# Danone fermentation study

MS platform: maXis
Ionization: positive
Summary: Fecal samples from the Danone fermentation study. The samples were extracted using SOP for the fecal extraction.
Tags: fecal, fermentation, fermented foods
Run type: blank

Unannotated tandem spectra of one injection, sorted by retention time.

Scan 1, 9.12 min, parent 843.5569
87.0424	7
203.1290	5
229.1421	5
245.9519	5
258.1649	9
284.8051	5
334.8940	5
337.1051	33
343.1922	5
434.2245	5
436.2834	5
441.8203	6
541.9802	6
550.8207	6
588.5575	5
664.6284	6
677.3903	5
737.4930	5
820.5687	7
821.0560	7
830.0516	5
840.8954	9
841.0803	30
841.2361	10
841.4513	6
841.5159	11
841.5764	39
843.5577	100

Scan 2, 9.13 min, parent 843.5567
87.0442	30
99.0798	7
115.0709	4
117.0899	11
145.0618	5
190.9108	7
203.1355	5
235.1656	5
258.1643	6
312.1893	5
316.1836	4
316.2097	9
337.1032	23
338.1065	11
356.2698	4
366.1422	5
649.4094	4
756.9908	8
764.9127	5
785.9943	4
791.5286	8
820.5466	11
821.0559	6
836.1497	4
841.0793	31
841.2253	14
841.5814	40
843.5530	100

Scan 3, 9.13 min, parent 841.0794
87.0436	100
117.0811	49
203.1329	90
204.1570	39
258.1612	39
259.0796	45
261.1844	40
337.1057	89
342.7757	37
365.1338	56
380.7471	39
411.9368	40
421.2952	46
502.7347	46
619.4074	50
641.4387	40
655.9399	40
749.0068	40
756.9805	66
791.5257	55
792.5335	49
793.0518	44
820.5405	61
833.6026	40
835.2186	45
837.5509	69
837.9481	40
838.6006	50

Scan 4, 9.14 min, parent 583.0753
99.0794	60
115.0713	56
117.0895	96
175.1331	83
210.9142	41
215.1444	46
241.1839	57
243.1645	71
244.1448	39
245.1777	57
247.8360	49
248.8649	37
273.1903	46
282.2802	100
283.2789	51
296.2806	43
310.3076	56
311.3185	43
322.2004	46
324.0848	40
330.1961	41
339.1642	37
411.3335	41
447.3017	39
524.8596	36
559.8727	36
579.5455	56
581.5494	50

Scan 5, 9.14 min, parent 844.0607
82.9458	3
87.0426	10
115.0764	2
157.1197	3
203.1276	4
261.1461	2
261.1731	2
287.1794	3
317.2061	2
337.1032	6
338.1162	3
365.1403	3
473.3058	2
757.0161	3
791.5330	4
792.0335	3
807.9930	2
820.5671	5
821.0565	5
840.5974	2
840.9006	3
841.0835	28
841.2363	3
841.5803	32
841.9031	3
842.0791	13
842.2446	4
844.0567	100

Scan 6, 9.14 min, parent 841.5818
87.0444	35
99.0814	17
117.0929	11
165.1152	10
200.1204	8
203.1218	10
214.1361	8
229.1444	10
258.9919	9
285.9565	10
287.1853	15
337.1097	21
338.0994	14
345.2015	8
374.2524	8
450.4836	8
516.3243	9
547.5332	9
661.4594	10
670.9048	11
797.5428	8
820.5509	30
821.0435	41
821.5610	20
837.6137	9
838.6028	10
839.2256	11
841.5839	100

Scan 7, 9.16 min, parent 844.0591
87.0447	16
88.0480	2
145.0844	2
175.1326	4
200.1183	3
203.1254	5
214.1370	3
229.1462	2
243.1517	3
258.1599	3
263.1823	2
272.1837	3
337.1005	7
443.7966	3
808.0011	2
820.5555	6
821.0492	5
821.5561	7
821.7847	2
836.5670	3
840.9120	2
841.0833	31
841.2236	2
841.4942	2
841.5775	40
841.9207	4
842.0795	23
844.0604	100

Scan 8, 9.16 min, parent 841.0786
79.9261	27
80.9557	14
81.0305	16
87.0452	90
145.0845	19
175.1360	16
186.1295	14
229.1420	29
255.1620	19
261.1691	15
337.1056	38
338.1048	26
399.2337	13
475.2130	14
676.9024	17
757.4807	16
791.5374	20
792.0396	17
792.5453	13
820.4951	16
820.5486	54
821.0511	49
822.0729	17
822.5753	15
833.2087	14
835.6127	13
838.5830	22
841.0778	100

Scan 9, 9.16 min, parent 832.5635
81.0301	11
87.0437	100
99.0820	15
145.0845	11
175.1315	11
195.1557	5
200.1227	28
203.1212	10
204.1276	8
215.1070	7
229.1490	19
233.1732	19
247.8273	7
255.1592	8
258.1606	14
287.1897	12
288.1861	5
313.7257	5
316.7058	9
331.2368	8
337.1046	16
345.2285	7
354.2342	5
399.2321	5
475.2825	6
488.6953	5
828.5879	5
829.5732	6

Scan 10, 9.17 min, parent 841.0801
87.0447	39
99.0799	9
117.0940	10
203.1305	8
203.9252	5
229.1385	13
233.1771	7
261.1655	7
284.1650	9
337.1110	19
338.1165	9
584.4181	6
619.4136	5
649.4072	7
689.4633	6
765.0624	6
803.2531	5
820.5640	23
821.0044	6
821.0566	19
822.0853	7
833.9342	6
836.8931	6
837.0327	6
838.5969	18
839.1123	12
839.2563	6
841.0809	100

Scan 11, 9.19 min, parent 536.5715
76.0019	5
164.9371	4
184.0440	4
199.0572	5
203.9943	4
250.9126	5
265.1580	5
281.1109	4
281.2976	7
282.2796	100
282.7172	5
283.2794	20
284.2903	17
285.2890	8
299.3051	9
310.3083	8
320.1874	6
359.1827	5
371.2019	4
393.1589	4
421.0031	3
433.3175	4
438.0924	4
493.3495	4
518.5026	4
533.3220	4
533.3684	4
534.3237	4

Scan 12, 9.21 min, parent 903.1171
87.0455	13
117.0888	19
123.0519	10
158.1245	11
190.9062	10
233.1791	10
235.0871	10
303.8436	13
337.1099	21
354.2840	10
366.1163	10
366.1416	11
407.2867	10
481.0259	11
587.5464	12
623.4240	10
639.3637	12
783.5793	10
837.3876	11
847.1968	12
849.5757	10
891.6492	10
899.6110	16
899.6597	16
900.1415	18
900.6473	11
901.6141	25
903.1263	100

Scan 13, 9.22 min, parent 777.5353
99.0771	3
101.1220	3
117.0909	10
118.0907	5
157.1239	6
176.1440	3
186.1202	2
187.1482	2
204.1344	3
204.1563	3
206.1365	3
215.1466	6
225.0433	4
242.8320	2
278.1027	3
284.8022	3
303.2129	3
337.0963	4
366.1353	3
409.0205	4
432.9160	2
680.6235	3
698.4844	3
699.9660	3
725.8834	3
775.0622	9
775.5429	5
777.5367	100

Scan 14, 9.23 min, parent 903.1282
117.0921	6
175.1340	7
190.9033	7
264.1779	5
267.2007	4
304.0128	4
313.1964	7
331.2294	4
388.2398	5
389.2538	5
444.8440	4
500.0576	5
506.3369	5
587.5575	5
642.9318	4
719.4636	5
735.4552	6
736.4724	5
737.2273	5
797.3652	4
889.4394	4
899.9570	7
900.1128	7
900.1534	11
900.6493	15
901.1480	13
901.6147	14
903.1333	100

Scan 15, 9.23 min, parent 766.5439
87.0437	13
99.0757	23
117.0903	28
135.1198	24
157.1208	57
177.1210	20
206.1410	18
235.1637	32
264.1813	21
273.1606	17
273.1857	17
293.1979	15
295.1852	13
322.7429	18
371.2406	13
626.5685	13
762.4984	58
763.0191	100
763.2130	14
763.4382	12
763.5247	53
763.6139	13
763.6572	14
763.6977	40
764.1907	40
764.5204	41
764.7067	25
764.8465	47

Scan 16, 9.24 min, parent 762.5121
81.0320	12
87.0416	11
99.0797	25
101.0949	11
108.0849	7
117.0909	6
157.1243	24
159.1472	8
165.9231	7
175.1320	20
177.1186	15
187.1325	6
205.0467	9
206.1436	15
215.1599	9
233.1787	12
235.1666	12
290.7263	8
293.1997	7
349.2650	8
451.2778	6
533.3292	7
585.4020	6
710.9841	7
739.5026	14
760.0289	20
760.5308	19
762.5092	100

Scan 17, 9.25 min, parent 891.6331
81.0319	14
101.0691	10
117.0911	75
157.1051	12
175.1333	100
176.1324	25
186.1283	27
190.9005	18
200.1194	9
208.9155	11
215.1438	43
233.1771	46
244.1645	41
255.1607	16
273.1883	48
284.7172	10
291.2131	14
292.2253	14
302.2093	27
313.1958	11
331.7338	12
349.2568	10
358.8202	12
360.7489	13
466.3463	10
473.8822	10
887.5975	10
891.6464	13

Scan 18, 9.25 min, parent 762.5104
81.0309	8
99.0793	21
101.0716	12
115.0716	7
117.0892	14
157.1221	32
175.1336	6
205.0211	6
206.1397	22
215.1635	6
228.8098	5
233.1719	6
235.1624	15
247.1516	6
264.1743	6
291.2140	9
293.2026	16
337.1011	5
399.2538	6
657.1968	6
675.9859	6
738.1342	6
739.5167	8
758.5165	8
759.0319	6
760.0372	22
760.5378	29
762.5162	100

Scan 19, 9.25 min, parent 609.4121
101.0671	7
115.0763	7
117.0917	19
130.0531	9
157.1055	8
175.1310	8
195.1541	10
200.8709	7
208.1071	7
215.1445	7
233.1780	7
291.2177	7
295.1538	11
325.2357	10
356.2463	7
436.9887	7
512.0176	7
566.9175	11
595.3543	9
599.0492	7
607.7484	8
609.4182	100

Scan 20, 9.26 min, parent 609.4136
81.0314	7
117.0948	9
157.1243	9
175.1322	8
181.1915	6
244.1691	5
246.9299	5
267.1769	12
291.2170	8
308.2685	5
337.0936	6
367.1759	5
380.2468	5
389.2557	9
400.7628	6
409.7600	6
420.3004	6
442.2975	5
533.1442	5
534.2435	5
589.1871	8
590.0909	6
592.6572	6
600.9557	6
602.7574	5
606.4224	6
607.4239	7
609.4167	100

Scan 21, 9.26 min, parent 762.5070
81.0284	7
87.0435	9
99.0799	13
117.0898	8
149.0997	6
157.1218	23
175.1293	6
177.1639	6
181.7947	6
215.1590	7
234.1710	5
252.1768	5
261.7071	5
262.1932	5
264.1820	5
273.1857	5
273.2186	5
284.8098	7
305.1902	6
409.3907	5
411.2738	5
420.3660	5
479.0030	5
699.5048	5
759.7215	5
760.0348	16
760.5305	9
762.5114	100

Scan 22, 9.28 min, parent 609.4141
81.0281	4
83.0843	3
117.0931	8
186.1207	3
206.1450	3
243.1511	4
247.8316	5
273.1856	4
279.2876	4
282.2770	3
283.2571	4
286.8607	4
302.2045	3
305.8757	4
313.1928	3
355.0809	3
389.2562	5
415.7450	3
583.4081	4
602.0807	3
605.3824	4
606.6032	3
607.5762	3
609.4158	100

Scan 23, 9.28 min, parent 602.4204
81.0309	21
101.0580	15
115.0741	13
116.0769	15
117.0944	100
175.1328	36
213.1180	17
215.1427	43
229.1441	18
244.1646	72
247.8278	35
255.1502	13
273.1691	26
284.8112	14
291.2175	22
302.2064	28
303.2037	18
327.0990	15
337.1071	17
437.2843	14
438.2864	16
458.2583	18
487.7887	13
497.3409	18
516.3507	17
563.4025	18
599.3665	24
600.4431	15

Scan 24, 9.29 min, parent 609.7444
81.0304	9
113.1334	6
154.9849	4
157.1088	4
169.0262	5
186.1232	14
238.1074	4
244.1355	4
247.8349	5
248.8349	6
261.1708	3
272.1604	6
273.1913	7
365.1414	4
371.2259	6
490.9496	4
550.4153	3
563.3673	5
572.4853	5
573.9075	5
587.5945	4
590.0696	4
590.3510	4
607.4495	4
607.7512	7
609.7466	100

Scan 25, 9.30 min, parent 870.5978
87.0442	43
115.0807	19
175.1360	20
200.9907	14
203.1289	22
205.0390	14
206.1414	21
207.1275	40
287.7004	15
290.7279	15
293.2039	14
337.0963	36
365.1315	37
443.2838	23
509.3133	19
546.3809	14
712.4798	15
786.0396	16
792.0698	17
849.5932	26
850.0803	44
850.5792	25
853.2640	14
865.2583	14
867.6073	34
868.1447	14
868.6104	31
870.6001	100

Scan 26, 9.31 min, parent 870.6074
87.0429	55
88.0463	9
145.0847	19
157.1234	16
234.1820	12
261.1469	13
269.0442	9
287.1753	9
287.6875	8
297.1994	9
337.1095	21
365.1395	14
433.2951	9
448.3137	10
522.6801	10
539.0884	10
763.2429	10
807.4456	14
828.5714	13
849.5757	52
850.0763	23
850.5781	28
852.5648	10
865.1386	11
866.6123	10
867.5989	14
868.1210	14
870.5986	100

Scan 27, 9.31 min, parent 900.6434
99.0801	25
117.0903	63
159.1483	15
175.1168	19
208.9097	16
233.1745	29
273.1790	16
279.2031	17
302.2025	15
350.2573	15
365.1391	17
387.2272	15
543.3856	15
592.9337	17
606.0891	16
735.4346	15
737.5207	16
795.5493	14
806.2762	15
811.5513	18
816.0877	15
840.9101	22
841.8838	15
871.2632	16
897.6320	25
898.9525	21
899.1201	25
900.6464	100

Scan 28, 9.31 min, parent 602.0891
81.0286	52
99.0861	30
101.0700	53
101.0941	32
108.0884	36
115.0744	33
117.0900	100
156.1006	33
175.1307	49
186.1154	35
200.1274	42
201.0310	31
210.9849	33
214.1361	32
215.1458	35
228.8137	39
228.9916	29
247.8298	68
273.1888	48
286.8630	30
302.2023	51
319.1825	34
331.2254	30
351.2267	58
389.2442	51
495.8246	27
598.7158	45

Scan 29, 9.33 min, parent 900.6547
116.8746	24
117.0887	100
118.0952	27
157.1209	33
175.1340	25
206.1060	24
226.9740	24
233.1781	66
282.1866	29
291.2083	50
311.7217	27
331.2124	26
337.1068	58
365.1261	32
389.2556	63
505.3199	25
563.3779	48
600.4227	25
736.5143	26
792.4906	26
795.5986	28
816.0391	26
841.8598	25
878.5787	25
882.6337	27
895.3983	25
897.9754	42
898.9797	28

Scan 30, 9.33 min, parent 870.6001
81.0299	7
87.0441	45
99.0818	6
117.0888	5
200.1240	10
203.1268	6
226.1181	7
229.1436	6
233.1771	6
337.1020	7
365.1322	9
475.2858	5
499.7559	5
531.3083	7
708.3635	5
785.5138	6
808.3752	5
823.5553	7
831.2697	5
849.5770	20
850.0773	16
850.5844	6
851.0840	6
866.5024	5
867.6176	22
868.1345	11
868.6144	8
870.6052	100

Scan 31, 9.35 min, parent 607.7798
81.0339	41
101.0711	61
117.0917	42
173.1353	26
175.1404	42
215.1495	34
251.8973	29
305.8601	34
306.2075	29
308.2946	28
325.3184	32
353.3144	30
361.2422	30
380.2424	29
387.2361	28
417.2446	28
445.2794	31
500.9420	39
526.3154	33
581.6449	30
603.3116	28
604.2225	34
604.4131	100
604.4730	35
604.5536	27
604.8223	27
605.3442	37
605.3848	87

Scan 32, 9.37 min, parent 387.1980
133.9736	4
156.1867	3
165.0498	5
176.0076	4
224.9239	3
269.9822	4
299.1398	4
302.7994	5
315.8262	5
341.1867	4
342.2127	5
343.8501	6
385.2535	24
387.1996	100

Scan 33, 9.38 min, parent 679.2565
117.0926	5
141.1360	4
155.1069	3
191.8734	3
201.1598	3
221.2056	3
239.9899	3
243.0909	5
244.1668	3
314.9472	3
328.0889	4
337.1065	45
365.0941	5
365.1374	100
366.1348	23
389.2610	3
516.3557	4
573.3620	3
588.6763	5
603.2464	3
631.4145	8
631.9163	3
675.4502	3
675.9544	3
676.0990	4
676.2108	3
676.4590	5
677.4105	39

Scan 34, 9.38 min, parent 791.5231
87.0451	19
99.0793	32
116.0814	9
157.1246	16
165.0234	9
175.1317	15
190.9035	25
203.1300	8
206.1447	17
208.9141	10
233.1717	12
234.1801	9
261.1694	8
264.1865	10
271.1494	8
293.1985	10
343.2030	9
357.2000	8
480.8065	8
739.9949	10
747.4747	9
747.5160	8
785.8549	9
787.5264	10
789.0029	8
789.0521	42
789.5513	38
791.5284	100

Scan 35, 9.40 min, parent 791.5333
99.0803	21
101.0984	11
117.0891	5
153.1306	8
157.1234	22
175.1314	6
190.9037	18
192.9084	5
206.1432	12
215.1676	13
247.2457	6
261.1676	5
262.1929	10
293.1985	5
331.2411	9
353.2264	7
356.2460	6
365.3335	7
399.1799	6
453.7254	7
621.3976	6
729.7919	6
747.5130	13
788.6873	6
788.9846	8
789.0709	12
789.5593	24
791.5356	100

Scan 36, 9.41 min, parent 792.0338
81.0304	12
87.0424	12
99.0507	10
99.0787	11
117.0919	18
157.1230	32
175.1322	19
190.9040	17
206.1401	13
224.1742	12
233.1771	9
264.1830	15
284.8195	10
291.2231	11
295.1754	8
338.1060	8
429.2835	11
469.3324	8
487.3207	12
624.4109	12
628.6749	9
768.5428	11
769.0327	10
788.5317	14
789.0629	18
789.5562	49
790.0539	27
792.0382	100

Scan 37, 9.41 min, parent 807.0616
81.0317	6
87.0473	11
101.0967	6
206.1455	6
214.0592	5
229.1447	12
233.1769	8
241.0973	6
244.1684	5
291.2091	7
311.1202	6
331.2165	10
353.2328	5
419.2386	7
481.3036	6
519.0329	6
641.4489	5
669.4523	7
701.4757	6
784.3441	7
803.5521	5
804.0043	5
804.0856	20
804.5115	5
804.5841	25
805.0803	21
805.5121	19
807.0588	100

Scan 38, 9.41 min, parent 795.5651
81.0327	10
115.0752	6
157.1226	29
175.1334	8
177.1163	7
190.9070	9
191.8970	8
199.1258	6
203.1327	6
215.1627	7
233.1694	6
235.1633	6
244.1553	6
258.1570	8
264.1872	9
322.7257	7
353.2835	6
429.2788	15
719.4649	6
745.7967	6
747.4780	16
791.5292	70
791.9583	6
792.0338	100
792.5356	77
793.0317	25
793.4976	68
794.0262	6

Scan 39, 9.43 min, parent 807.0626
101.0926	5
117.0881	10
135.1004	4
175.1327	7
186.0985	4
190.9038	7
206.1406	9
235.1840	4
245.1866	5
264.1840	10
279.1521	6
301.7003	5
360.2516	4
408.2627	5
534.2402	4
585.4255	4
644.1522	4
714.2292	4
770.7535	6
777.5373	8
799.3146	5
802.8727	5
803.6083	5
804.0784	20
804.5919	10
805.0800	11
805.5355	16
807.0590	100

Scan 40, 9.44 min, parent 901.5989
87.0454	6
89.0605	2
101.0960	4
175.1317	4
176.1369	3
185.1207	2
311.2027	3
337.1143	3
447.2228	2
457.2807	2
735.4634	3
735.6462	2
814.5299	4
820.9823	2
823.5664	2
841.5946	3
841.9361	5
878.5870	6
879.0880	8
880.0696	3
898.1382	3
898.1783	2
898.6467	3
899.1272	19
899.2612	6
899.6222	34
899.9613	4
901.5995	100

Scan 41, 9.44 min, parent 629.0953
117.0933	22
186.1231	16
187.1283	11
190.8996	55
192.8922	10
208.9018	8
231.1975	10
233.1786	12
248.1614	11
308.1021	9
353.2302	8
501.2699	8
518.1724	9
521.0442	9
545.3657	14
585.3807	13
604.6785	11
606.0972	8
625.8828	8
626.2712	10
626.4140	12
627.4434	10
629.0970	100

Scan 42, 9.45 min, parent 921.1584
87.0423	15
101.0770	15
115.0754	16
117.0934	54
175.1341	48
186.1228	26
203.1312	22
215.1493	32
233.1800	42
247.9348	33
255.1550	15
313.1997	16
319.9302	16
321.9367	32
331.2307	34
337.1189	16
361.9517	15
433.9466	23
447.3010	18
451.9470	18
545.9567	16
565.9625	79
677.9822	100
725.3609	18
789.9882	78
790.9960	14
791.5172	14
917.6324	23

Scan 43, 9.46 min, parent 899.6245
87.0438	74
175.1356	13
233.1763	15
243.1585	12
261.1741	13
365.1384	17
371.2411	11
400.2840	14
417.2453	12
542.6842	10
735.4508	11
735.5109	13
814.5150	10
815.5298	15
821.5204	11
840.9088	14
850.5603	12
865.2558	10
878.5881	48
879.1014	63
879.5930	30
896.5966	18
896.6526	29
897.1394	10
897.5533	13
897.6652	22
898.1225	11
899.6266	100

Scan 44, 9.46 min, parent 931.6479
99.0821	4
101.0748	3
117.0882	3
118.0990	2
215.1500	4
244.1640	3
255.1711	3
275.8676	3
331.2139	3
337.1077	4
347.2685	3
348.9118	3
371.2420	7
389.2485	3
403.2724	3
447.2937	3
490.4199	3
669.9053	3
677.4476	4
844.5605	3
850.5726	3
880.6231	3
884.0274	3
928.1616	6
928.6727	7
929.1683	20
929.6676	13
931.6486	100

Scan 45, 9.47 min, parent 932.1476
87.0421	2
101.0959	2
117.0911	4
157.1185	3
175.1309	3
176.1438	2
215.1485	4
233.1776	3
244.1626	6
302.2117	2
314.2023	2
337.0941	2
360.0172	2
387.2382	2
425.2190	2
546.9997	2
744.5747	3
843.5505	3
896.0707	2
922.4791	2
928.1551	3
928.3137	2
928.6661	3
929.1808	14
929.6633	12
930.1635	10
930.6295	20
932.1506	100

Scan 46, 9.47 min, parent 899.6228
87.0440	92
88.0466	9
117.0923	9
157.1188	12
175.1335	9
203.1270	22
337.1071	14
504.3365	8
533.3315	7
705.4754	7
707.4173	9
728.5149	9
763.7166	8
765.4842	11
791.4863	7
841.5765	11
849.5745	13
878.5743	13
879.0967	41
879.6107	20
880.1172	10
881.5725	13
896.6279	11
896.6779	9
897.1407	9
897.2780	16
897.6479	14
899.6157	100

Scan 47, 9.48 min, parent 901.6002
81.0298	3
87.0436	14
101.0961	2
204.1322	2
258.1517	2
337.1075	2
337.2195	2
365.1372	2
458.8210	2
475.2951	2
735.4907	2
765.4821	1
811.5686	1
814.5494	2
849.5777	2
850.0898	4
878.5959	5
879.1000	6
879.5891	6
897.1475	1
897.6761	1
898.9687	2
899.1220	24
899.2774	2
899.4807	2
899.6226	41
899.8950	2
901.6023	100

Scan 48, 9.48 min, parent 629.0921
81.0306	4
87.0437	5
117.0903	5
175.1371	3
186.1234	11
190.8995	12
205.1651	3
208.9136	4
213.7923	3
215.1451	7
244.1699	5
248.1690	4
267.1827	5
370.2366	4
427.2913	3
524.3510	3
525.3958	4
612.9240	3
620.3965	4
625.6403	3
629.1003	100

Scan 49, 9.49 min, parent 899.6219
81.0280	6
87.0447	66
88.0433	7
117.0925	15
191.9072	6
203.1140	7
258.8605	6
291.2133	8
316.1960	6
323.8855	6
387.1637	6
555.0546	6
591.3774	9
814.5294	9
850.0487	6
850.5924	15
851.0823	7
855.5975	8
877.5065	6
878.5847	33
879.0941	41
879.5535	7
879.6040	24
880.1100	10
892.6109	6
896.6589	14
897.1396	6
899.6285	100

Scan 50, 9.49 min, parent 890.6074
81.0311	16
87.0428	100
88.0485	11
101.0983	32
117.0890	12
175.1355	12
186.1209	10
190.9048	13
200.1234	20
203.1301	33
204.1301	14
229.1414	33
233.1747	10
255.1393	15
258.1649	23
261.1737	22
284.7039	15
287.1934	23
316.7044	17
319.2065	12
374.2601	14
399.2336	11
510.2849	10
597.3962	10
705.4399	10
806.5643	10
807.0488	12
887.0892	22

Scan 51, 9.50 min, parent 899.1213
87.0433	49
115.0797	8
117.0907	7
190.8984	7
203.1278	12
229.1463	10
233.1751	9
319.2067	7
399.2370	8
417.2348	6
563.3757	6
573.3676	7
587.5444	7
711.0121	7
840.1727	7
842.2318	7
842.2749	6
850.5905	8
855.6116	6
878.5975	41
879.0139	6
879.1189	23
879.6037	20
895.6346	10
896.6542	11
897.1450	28
897.4016	7
899.1231	100
